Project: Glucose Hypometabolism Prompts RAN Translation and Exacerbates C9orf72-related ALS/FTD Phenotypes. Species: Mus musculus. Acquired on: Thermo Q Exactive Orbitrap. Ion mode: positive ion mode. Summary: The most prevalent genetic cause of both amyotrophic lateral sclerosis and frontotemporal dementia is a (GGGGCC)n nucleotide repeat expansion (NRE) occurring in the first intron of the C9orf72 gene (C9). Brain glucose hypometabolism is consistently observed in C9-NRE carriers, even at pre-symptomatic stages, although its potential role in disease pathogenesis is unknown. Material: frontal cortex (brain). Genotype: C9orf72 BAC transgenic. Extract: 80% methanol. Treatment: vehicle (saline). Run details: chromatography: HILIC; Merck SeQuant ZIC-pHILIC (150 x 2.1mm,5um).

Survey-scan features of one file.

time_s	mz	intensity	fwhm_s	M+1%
379	170.117	1.7e4	15	-
379	552.685	1.6e4	19	-
380	122.096	2.6e5	97	8
380	200.034	2.2e5	15	7
380	241.060	1.7e5	15	-
380	225.082	4.3e4	15	-
380	219.039	4.3e4	13	-
380	185.107	3.9e4	25	-
380	244.088	3.3e4	11	-
380	194.153	1.6e4	25	-
382	102.066	2.4e5	15	-
382	184.056	6.8e4	15	-
382	260.066	3.4e4	11	-
382	567.360	1.7e4	11	-
383	228.097	4.4e4	17	-
383	163.127	1.9e4	15	-
383	181.039	1.9e4	16	-
383	280.128	1.6e4	19	-
383	338.883	1.5e4	13	-
384	112.050	9.3e4	27	-
384	241.010	2.9e4	12	-
384	444.893	2.3e4	17	-
384	199.000	1.7e4	28	-
384	286.150	1.5e4	15	-
386	109.076	3.3e4	77	-
386	225.032	2.7e4	17	-
386	537.675	1.5e4	20	-
387	247.003	3.0e4	33	-
387	127.061	1.9e4	24	-
387	819.507	1.8e4	21	-
387	189.102	1.5e4	28	-
388	202.154	1.7e5	15	9
388	106.971	1.4e4	13	-
390	185.164	1.3e5	441	-
390	139.097	1.1e5	16	-
390	120.102	9.8e4	13	-
390	149.107	6.3e4	21	-
390	166.077	3.5e4	11	-
390	222.129	3.4e4	20	-
390	173.078	3.4e4	15	-
390	83.063	2.6e4	17	-
390	244.111	2.3e4	12	-
390	226.164	1.8e4	17	-
390	220.970	1.6e4	16	-
390	173.164	1.5e4	29	-
390	172.119	1.5e4	12	-
391	186.098	1.2e5	13	-
391	243.169	1.1e5	11	-
391	166.093	4.4e4	9	-
391	230.093	4.3e4	24	-
391	115.123	2.8e4	25	-
391	86.023	2.1e4	23	-
392	270.147	9.0e4	8	-
392	189.123	5.4e4	15	-
392	401.249	2.8e4	9	-
392	302.124	1.9e4	9	-
392	126.074	1.7e4	63	-
394	210.049	1.7e5	14	15
394	144.080	6.7e4	16	-
394	190.086	5.6e4	12	-
394	292.052	4.2e4	12	-
394	149.059	3.9e4	13	-
394	164.091	3.1e4	14	-
394	131.049	2.7e4	9	-
394	167.083	2.7e4	7	-
394	169.060	2.5e4	21	-
394	264.053	2.3e4	8	-
394	135.080	2.1e4	9	-
394	180.978	1.5e4	31	-
395	207.112	2.2e5	13	13
395	118.065	7.3e4	13	-
395	106.045	5.0e4	24	-
395	132.076	3.4e4	11	-
395	304.007	3.3e4	29	-
395	327.062	3.1e4	12	-
395	286.035	2.6e4	11	-
395	142.097	2.3e4	11	-
395	145.985	2.3e4	27	-
395	226.023	2.1e4	9	-
395	245.149	1.8e4	11	-
395	195.087	1.7e4	11	-
395	132.055	1.6e4	19	-
395	286.085	1.6e4	8	-
395	82.042	1.5e4	10	-
395	211.107	1.5e4	17	-
396	262.981	5.6e4	35	-
396	146.081	3.8e4	88	-
396	103.054	3.1e4	11	-
396	163.125	2.5e4	26	-
396	151.144	2.2e4	7	-
396	177.110	2.1e4	21	-
396	289.102	2.1e4	9	-
396	164.070	2.0e4	34	-
396	235.912	1.9e4	8	-
396	164.006	1.8e4	13	-
396	199.143	1.7e4	9	-
396	305.079	1.6e4	5	-
398	139.123	3.8e4	25	-
398	186.168	2.1e4	25	-
398	233.914	2.1e4	5	-
